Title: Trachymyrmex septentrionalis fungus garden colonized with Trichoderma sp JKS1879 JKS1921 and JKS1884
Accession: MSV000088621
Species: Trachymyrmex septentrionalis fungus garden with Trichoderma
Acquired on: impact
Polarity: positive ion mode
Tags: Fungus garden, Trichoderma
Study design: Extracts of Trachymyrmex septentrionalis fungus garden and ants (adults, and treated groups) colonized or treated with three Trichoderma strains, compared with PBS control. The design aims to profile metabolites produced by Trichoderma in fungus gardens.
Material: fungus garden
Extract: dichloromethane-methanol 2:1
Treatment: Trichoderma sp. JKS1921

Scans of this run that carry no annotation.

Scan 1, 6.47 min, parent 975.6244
101.076:2 128.075:3 183.151:2 211.146:5 256.130:64 257.118:13 258.117:2 271.128:2 312.230:4 324.227:13 325.235:4 341.217:6 342.202:4 356.226:2 367.178:3 367.233:2 369.212:100 370.201:40 371.203:8 383.229:2 384.211:3 409.279:13 410.281:4 440.288:2 454.301:2 468.283:3 469.260:2 469.331:3 482.296:98 483.287:45 484.284:13 485.290:2 553.335:2 567.350:71 568.340:32 569.339:8

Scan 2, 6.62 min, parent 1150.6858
282.145:3 300.155:14 301.156:2 399.222:5 412.255:4 413.239:33 414.239:6 498.291:24 499.294:7 512.307:100 513.311:31 514.311:4 612.404:2 626.353:3 640.366:11 641.368:3 725.420:19 726.424:8 739.436:56 740.439:23 741.442:5 824.487:7 825.491:4 838.504:24 839.509:12 840.511:3 909.543:10 910.543:5 923.557:38 924.559:21 925.564:6 980.581:3 981.575:2 1065.634:7 1066.641:4 1150.684:13

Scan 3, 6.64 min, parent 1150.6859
282.144:4 300.156:22 412.252:5 413.238:47 414.241:10 482.294:5 498.290:100 499.294:25 500.298:4 512.306:70 513.308:18 612.405:6 626.349:16 627.354:4 640.366:8 725.418:97 726.422:38 727.423:8 739.434:35 740.436:14 741.443:4 824.486:34 825.492:19 826.492:5 838.501:16 839.511:7 893.546:4 909.542:58 910.543:29 911.552:8 923.557:23 924.557:12 966.561:5 1065.633:12 1066.639:7 1150.687:19

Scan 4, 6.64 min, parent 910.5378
282.147:4 296.198:3 300.154:9 301.160:2 381.250:2 413.239:18 414.244:3 498.292:19 499.296:5 512.306:26 513.311:9 514.315:2 612.409:2 626.349:2 626.415:2 634.391:4 648.403:8 649.403:4 725.421:12 726.426:6 739.434:10 740.435:6 824.490:4 825.500:2 838.509:3 861.519:3 875.533:6 876.534:4 891.528:2 899.515:2 900.014:3 907.535:18 908.033:24 908.526:20 909.014:16 910.540:100

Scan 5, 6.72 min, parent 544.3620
105.074:13 107.091:21 109.107:11 119.088:8 121.105:12 133.105:15 134.049:27 135.121:8 137.135:7 142.083:7 143.086:7 145.068:7 145.104:28 149.138:7 155.089:12 157.104:66 158.107:10 159.082:9 159.119:9 161.098:16 171.121:7 172.093:8 173.098:100 174.102:13 175.114:62 176.117:14 185.099:7 187.113:40 189.129:12 191.109:16 197.135:7 201.128:8 215.143:10 269.192:9 377.319:22 378.327:7

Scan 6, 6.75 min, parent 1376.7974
184.075:5 193.133:2 220.100:2 233.197:2 392.241:2 396.220:2 432.134:2 443.372:2 451.121:2 483.300:2 502.253:3 512.318:2 520.235:2 562.317:2 569.326:3 589.544:2 647.367:2 647.455:2 730.341:2 730.409:2 808.610:2 821.832:2 827.622:2 875.543:3 909.537:3 918.038:2 923.277:2 983.644:2 1212.697:2 1330.731:2 1336.842:2 1354.852:3 1355.840:6 1356.788:3 1373.054:2 1376.795:100

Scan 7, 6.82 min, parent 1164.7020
282.145:3 284.159:2 300.156:13 301.160:1 327.208:2 341.214:2 412.253:2 413.238:33 414.239:7 426.276:1 498.295:3 511.323:1 512.306:100 513.310:24 514.312:6 539.322:1 540.308:1 612.403:2 640.365:8 641.368:3 653.394:2 725.420:4 726.416:2 739.435:45 740.436:15 741.441:5 838.505:16 839.511:9 840.515:2 923.559:25 924.561:13 925.572:4 980.580:2 1079.651:3 1080.664:2 1164.702:4

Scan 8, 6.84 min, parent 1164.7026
282.143:4 284.154:7 300.156:20 327.201:6 381.245:4 413.240:38 414.249:7 482.291:6 496.305:4 497.316:5 498.289:11 512.305:100 513.309:30 538.350:5 612.411:10 639.378:4 640.363:6 641.375:8 695.400:4 709.423:6 725.426:11 726.412:4 739.434:52 740.442:20 824.487:4 838.501:20 839.524:11 852.543:5 853.568:8 893.537:4 909.544:4 923.557:21 924.558:13 925.555:6 937.571:5 980.580:4

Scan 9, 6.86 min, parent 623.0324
183.151:4 211.146:11 269.937:5 287.946:4 289.942:5 290.929:4 291.940:4 296.197:14 324.230:5 331.953:11 351.959:9 353.953:6 371.967:4 373.963:4 381.249:5 393.969:21 413.977:16 415.970:11 455.986:17 457.983:7 475.993:19 477.989:38 478.993:5 540.006:95 541.009:11 558.014:32 623.032:100

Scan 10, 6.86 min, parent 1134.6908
284.162:20 285.166:3 300.151:4 397.173:2 397.243:40 398.244:8 399.242:4 412.257:3 413.244:2 496.312:100 497.315:31 498.301:9 499.296:3 501.336:2 511.332:2 512.301:3 610.387:3 624.367:10 625.372:6 626.368:2 709.426:44 710.434:15 711.414:6 725.408:3 738.413:3 808.497:17 809.491:9 810.487:3 824.497:2 893.549:33 894.553:13 895.559:6 909.564:3 950.565:4 1049.639:3 1134.693:8

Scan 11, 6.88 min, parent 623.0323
211.145:12 269.936:5 289.945:6 296.196:16 324.226:6 331.951:11 351.959:7 353.955:5 381.249:7 393.969:22 413.976:13 415.970:14 455.985:19 457.981:7 475.991:21 477.989:35 478.982:4 540.005:95 541.009:11 558.016:36 559.016:4 623.032:100

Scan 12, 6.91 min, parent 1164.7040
282.143:3 284.332:2 300.155:13 301.160:2 327.206:2 412.258:2 413.239:30 414.241:6 426.270:1 427.266:2 496.307:1 498.291:3 511.326:1 512.306:100 513.310:30 514.312:5 640.365:10 641.370:3 653.395:2 725.420:2 726.427:1 739.435:51 740.439:22 741.442:5 838.503:20 839.511:9 840.511:3 923.558:28 924.562:14 925.561:6 980.577:3 981.582:2 1079.648:4 1080.659:3 1081.667:2 1164.705:8

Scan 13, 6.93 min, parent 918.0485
282.146:2 296.200:2 300.156:6 301.162:1 381.246:1 413.238:9 414.241:3 512.307:21 513.310:6 514.314:2 526.320:1 593.856:1 612.410:1 626.419:1 634.383:2 640.365:2 648.405:5 649.408:3 664.384:1 733.464:1 739.437:10 740.443:4 741.447:1 838.506:2 839.515:1 875.540:2 889.541:5 890.549:3 891.559:2 907.059:1 914.538:6 915.040:8 915.546:5 916.034:3 916.529:1 918.049:100

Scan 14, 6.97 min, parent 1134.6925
284.160:35 285.160:8 397.244:85 398.247:16 412.247:6 413.244:13 414.246:7 482.296:84 483.298:23 484.303:6 496.256:8 496.314:100 497.319:42 498.289:11 498.316:15 509.311:6 512.301:9 610.356:6 612.410:7 624.370:6 626.345:7 709.424:96 710.428:36 711.428:12 723.425:8 725.420:6 808.497:31 808.583:8 809.488:7 809.526:11 810.496:7 893.545:47 894.555:31 895.553:12 1049.629:8 1050.640:6

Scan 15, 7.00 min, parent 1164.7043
184.076:1 282.146:3 300.155:17 301.158:2 327.201:4 341.223:2 412.255:2 413.238:26 414.242:9 415.242:1 440.287:1 469.269:1 496.307:2 498.299:2 511.327:2 512.308:100 513.311:26 514.312:5 526.325:1 640.368:6 641.367:3 653.401:1 725.433:2 726.428:1 739.437:44 740.440:17 741.433:3 838.502:17 839.507:8 840.500:2 923.555:25 924.562:11 925.558:3 980.583:2 1079.662:3 1081.681:2

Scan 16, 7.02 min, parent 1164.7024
228.144:4 282.144:4 300.153:20 301.156:5 355.199:4 412.248:6 413.237:25 414.242:10 426.269:3 468.275:4 498.292:6 512.307:100 513.310:45 514.313:6 525.333:4 538.596:3 640.372:13 641.375:3 653.389:4 681.385:5 725.416:9 726.429:3 739.434:47 740.440:22 741.431:10 766.442:6 808.589:5 838.498:21 839.511:6 909.539:4 923.557:24 924.558:15 980.588:5 981.598:4 1079.653:4 1080.644:5

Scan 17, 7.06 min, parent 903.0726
284.161:7 296.198:15 300.155:29 381.249:22 397.243:7 413.239:49 414.242:11 427.256:10 440.289:8 482.296:8 498.292:9 509.309:11 512.307:100 513.311:31 526.324:14 537.335:12 612.410:8 622.394:20 626.425:43 627.427:18 634.392:10 640.369:7 648.405:10 667.416:7 709.423:6 725.417:7 739.435:45 740.441:19 750.451:10 753.451:9 852.521:12 853.536:8 867.573:19 868.580:13 875.536:9 889.551:6

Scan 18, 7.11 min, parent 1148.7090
184.077:1 256.163:2 284.161:17 285.158:2 298.346:1 300.159:2 327.196:2 369.213:1 397.243:37 398.248:8 399.246:1 412.254:2 413.240:5 496.311:100 497.316:29 498.291:4 512.310:3 624.375:7 625.374:3 653.404:2 697.385:2 709.420:2 711.401:2 723.440:34 724.443:20 725.440:4 822.515:13 823.512:8 824.514:2 907.567:21 908.570:14 909.554:4 964.577:3 966.570:1 1063.653:2 1148.693:5

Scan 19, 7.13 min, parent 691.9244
173.131:15 199.185:7 201.127:12 202.126:5 266.250:8 270.142:13 284.163:7 284.258:100 285.262:19 288.157:10 296.192:8 298.340:6 312.155:26 312.254:59 313.258:18 314.214:6 332.118:6 360.215:6 383.238:6 401.233:7 425.238:6 429.227:5 443.252:7 494.256:8 510.314:15 511.316:7 530.282:7 532.219:6 534.286:5 558.283:11 559.278:5 595.398:6 623.399:18 624.408:7 627.291:6 671.363:6

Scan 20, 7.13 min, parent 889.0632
284.162:41 296.197:38 300.156:34 341.218:13 381.250:32 397.244:63 398.248:14 413.241:51 414.242:15 426.268:13 482.299:36 496.310:100 497.314:22 498.292:55 499.299:15 509.307:17 512.306:73 513.313:18 612.409:51 613.409:18 622.390:19 626.421:29 627.420:12 634.388:38 635.390:15 709.426:23 723.438:47 724.453:14 725.420:44 726.427:15 739.437:22 853.554:22 867.568:19 868.576:12 875.535:23 876.535:12

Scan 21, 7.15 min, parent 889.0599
284.159:42 296.197:30 300.153:49 381.250:46 397.244:67 398.246:18 413.240:67 414.241:14 426.271:19 482.297:52 483.296:27 496.310:73 497.315:25 498.291:54 499.296:19 509.307:22 512.307:100 513.306:20 537.335:18 612.406:61 613.417:20 622.391:29 624.409:17 626.426:36 634.388:40 635.387:15 709.423:28 710.429:21 723.440:31 724.440:15 725.419:36 726.423:20 739.438:30 853.551:28 867.575:14 875.532:21

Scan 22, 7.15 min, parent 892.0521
284.158:19 296.195:22 300.155:41 381.248:28 397.243:31 413.239:56 414.239:12 426.270:13 482.297:33 483.295:10 496.313:28 497.315:12 498.293:23 509.304:10 512.306:100 513.309:19 537.334:12 612.410:26 613.410:13 622.389:16 626.422:38 627.426:11 634.391:15 648.400:12 653.399:10 709.424:14 723.436:11 725.422:14 726.422:11 739.434:23 740.436:11 750.448:9 838.503:11 853.547:9 867.577:15 875.535:10

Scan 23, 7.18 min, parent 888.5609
282.148:14 284.163:37 296.197:34 300.156:35 327.197:14 381.248:48 397.244:56 398.246:15 413.237:59 414.243:14 426.268:14 482.294:75 483.300:16 496.313:58 497.317:20 498.291:30 509.310:22 510.319:16 512.308:100 513.309:33 537.339:17 612.404:45 613.408:15 622.391:45 626.425:52 627.426:20 634.387:17 709.422:40 710.433:18 725.422:19 739.439:35 740.440:16 750.450:21 838.503:16 853.560:22 867.569:22

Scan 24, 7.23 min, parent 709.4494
139.041:8 207.100:30 211.058:12 223.133:9 263.125:23 264.133:11 277.139:8 291.194:14 293.132:8 309.201:10 333.201:9 335.144:18 347.219:7 377.193:10 378.194:9 383.240:9 389.228:7 391.206:8 407.244:7 421.218:9 423.244:9 435.233:17 445.256:28 447.234:100 448.236:22 461.252:41 462.251:14 531.331:10 549.342:32 550.344:13 563.354:11 573.336:24 574.337:12 607.345:29 608.354:10 709.447:16

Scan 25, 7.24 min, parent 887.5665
284.161:29 285.163:5 296.198:12 327.203:6 341.218:4 381.249:22 397.244:45 398.246:9 413.239:6 426.271:10 496.312:100 497.315:30 498.314:6 509.308:9 510.321:4 512.306:9 537.341:10 538.344:4 612.407:13 613.411:4 622.393:19 623.392:7 624.376:8 626.423:39 627.427:14 653.399:8 711.477:5 723.439:36 724.444:14 725.444:4 750.451:9 822.510:11 823.513:5 853.554:5 867.569:18 868.572:9

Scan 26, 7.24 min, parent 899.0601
284.161:32 296.200:16 300.156:16 381.248:22 397.245:53 398.249:13 413.238:31 414.245:9 426.271:7 440.287:8 496.312:100 497.317:27 498.295:18 509.309:10 512.307:36 513.311:14 526.325:16 612.411:9 622.395:8 624.381:8 626.426:29 627.421:10 634.391:9 648.406:24 649.410:10 723.439:31 724.443:15 725.424:11 739.435:15 740.439:6 753.446:8 822.513:8 867.570:9 875.534:7 889.553:21 890.562:11

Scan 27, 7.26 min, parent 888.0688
283.021:8 284.161:37 296.196:26 300.156:18 327.205:8 381.249:40 382.249:9 397.244:55 398.243:18 412.257:8 413.239:32 426.272:20 482.298:12 496.312:100 497.316:28 498.293:16 509.311:17 510.324:16 511.320:8 512.307:33 513.311:11 537.339:16 612.405:31 613.410:11 622.393:26 623.395:9 624.399:9 626.424:38 627.425:16 653.398:10 709.423:10 723.439:30 724.444:10 725.420:13 739.446:10 867.564:12

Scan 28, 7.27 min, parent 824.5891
144.105:25 162.115:13 184.075:42 236.151:97 237.155:18 260.139:9 274.168:9 412.270:12 430.284:13 442.284:19 482.292:12 494.347:34 495.347:10 496.364:56 497.372:18 512.359:100 513.362:33 554.375:10 566.366:17 567.374:8 580.390:8 622.438:8 661.507:12 702.495:16 718.493:37 719.499:17 756.567:31 757.593:8 772.573:60 773.572:31 774.572:8 774.610:8 788.567:25 789.586:16 790.585:10 822.556:8

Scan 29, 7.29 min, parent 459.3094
95.091:9 105.076:6 107.092:20 109.108:8 121.069:7 121.105:16 125.141:7 131.090:7 133.105:9 135.120:12 145.106:12 147.119:12 149.136:100 150.143:10 157.104:9 163.113:6 163.149:16 173.096:20 173.131:7 185.135:8 187.115:6 187.150:7 191.109:58 192.111:7 199.114:7 199.149:14 203.145:6 217.197:7 219.211:56 220.213:9 227.142:8 231.140:20 245.155:35 297.227:7 315.233:82 316.230:11

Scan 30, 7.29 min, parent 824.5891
144.105:13 162.114:13 184.078:26 218.138:9 236.151:58 237.154:10 260.152:13 290.159:9 313.274:8 402.248:16 412.265:10 442.279:21 478.347:14 481.289:17 494.352:26 495.350:22 496.359:36 497.371:13 512.360:100 513.358:25 514.365:12 554.374:9 566.372:14 678.457:18 679.459:9 702.499:9 718.492:18 719.490:12 756.574:25 757.578:12 772.573:58 773.583:38 788.569:16 789.565:15 790.577:9 806.577:9

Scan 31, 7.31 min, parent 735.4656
139.040:13 184.074:100 207.102:11 211.058:15 223.132:25 247.130:11 263.124:13 267.122:14 303.159:15 311.149:11 317.210:13 333.202:27 335.219:19 351.179:17 373.232:11 375.179:16 389.229:23 391.244:20 445.261:14 463.264:35 464.265:13 475.265:16 487.270:24 501.282:13 517.351:17 559.286:24 563.355:11 575.354:14 590.562:15 613.366:31 614.380:11 629.367:11 647.375:62 648.383:30 701.464:14 735.467:19

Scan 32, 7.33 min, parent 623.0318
289.943:8 290.927:4 331.954:8 333.949:4 351.962:8 353.954:4 393.972:20 395.966:5 413.975:13 415.972:12 455.986:17 457.985:6 475.993:20 477.990:39 478.993:5 538.257:13 540.007:95 541.007:11 558.016:31 565.244:11 566.253:4 623.033:100

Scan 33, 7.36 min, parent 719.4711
184.075:15 207.101:20 209.117:18 211.057:15 239.127:14 263.123:20 267.121:13 295.152:16 303.157:13 333.205:19 335.146:15 335.218:28 351.178:20 375.250:16 377.196:20 391.248:19 407.242:16 447.266:23 461.254:26 463.269:55 464.268:14 487.266:79 488.269:17 501.274:14 502.288:22 557.356:24 559.361:100 560.361:22 561.371:14 573.380:27 575.348:33 613.375:20 631.382:86 632.384:32 685.451:17 719.475:25

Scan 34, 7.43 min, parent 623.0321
269.936:4 287.949:4 289.943:6 291.938:4 309.951:4 331.951:11 333.947:4 351.959:7 353.956:5 373.966:4 393.970:20 395.966:6 413.975:12 415.973:13 455.985:17 457.980:5 475.993:19 477.988:38 540.005:96 541.007:13 558.017:32 623.031:100

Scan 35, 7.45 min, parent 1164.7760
215.152:2 239.093:3 282.148:5 296.197:3 300.152:5 321.163:2 399.234:3 409.282:3 412.256:3 413.238:8 414.246:5 484.272:4 498.294:14 499.298:2 509.312:4 511.323:3 512.306:10 513.293:3 513.313:3 514.316:3 592.383:3 624.413:2 679.424:3 680.436:7 711.414:9 725.425:8 726.408:3 739.441:3 774.509:7 775.518:6 824.485:5 895.513:6 896.537:5 909.533:3 1162.764:9 1164.777:100

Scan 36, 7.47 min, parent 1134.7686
104.099:1 132.072:1 143.093:1 184.072:2 300.157:1 354.257:1 355.248:1 393.226:1 403.231:1 413.244:2 436.231:1 475.235:1 482.316:1 493.336:1 498.290:2 509.311:1 512.311:1 576.833:1 617.401:1 626.363:1 679.431:2 680.405:1 688.392:1 710.692:1 725.430:2 726.431:1 744.499:4 745.507:2 745.561:1 746.513:1 808.590:1 909.544:1 930.638:1 931.629:1 1132.767:2 1134.775:100

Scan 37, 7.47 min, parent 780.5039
97.108:5 107.090:5 119.090:6 146.985:16 151.114:5 153.130:6 173.135:6 174.134:4 177.130:5 181.125:5 184.042:4 184.075:100 185.083:6 239.242:11 241.146:8 241.180:6 255.160:5 257.137:5 282.276:11 313.273:25 314.273:5 367.279:6 467.364:10 468.373:6 479.373:18 480.375:11 493.377:11 495.354:4 505.381:4 571.480:7 572.472:13 588.467:4 599.501:5 639.454:4 720.507:4 723.478:4

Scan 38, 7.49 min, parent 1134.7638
108.058:4 114.128:4 125.103:5 197.114:5 274.885:5 279.067:4 279.204:4 296.201:7 298.038:4 300.173:4 388.259:7 407.246:5 413.263:5 445.079:5 465.223:4 469.312:5 483.304:4 496.298:6 498.288:13 499.301:11 501.337:5 512.305:16 537.344:4 601.448:4 623.397:4 708.533:4 725.443:5 744.497:9 759.533:4 824.498:5 863.552:4 909.574:5 930.634:6 966.094:4 1132.748:72 1134.765:100

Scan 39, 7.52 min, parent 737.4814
138.033:12 139.040:16 153.053:17 183.103:16 184.075:100 195.101:33 198.050:16 209.117:12 211.059:43 223.130:37 224.137:11 225.073:13 239.126:11 263.128:28 267.119:13 279.120:10 295.149:19 311.144:37 323.149:18 333.201:19 337.229:13 353.154:12 389.225:23 405.214:13 407.239:13 423.233:21 435.267:15 461.247:20 465.248:14 475.269:11 504.379:16 517.348:30 531.332:15 577.369:10 649.389:10 737.483:46

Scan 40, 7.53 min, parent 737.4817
139.041:27 153.056:16 184.075:100 185.076:18 195.101:18 198.052:16 207.099:25 209.116:16 211.061:23 221.114:16 223.131:51 253.103:18 263.127:24 295.153:16 309.129:16 311.146:35 319.225:17 323.148:18 333.201:27 335.147:19 337.233:15 389.229:20 393.268:15 423.233:25 435.236:28 447.237:16 449.247:17 461.246:28 517.347:32 518.351:19 549.342:21 573.335:25 577.373:16 607.344:33 649.386:15 737.479:65
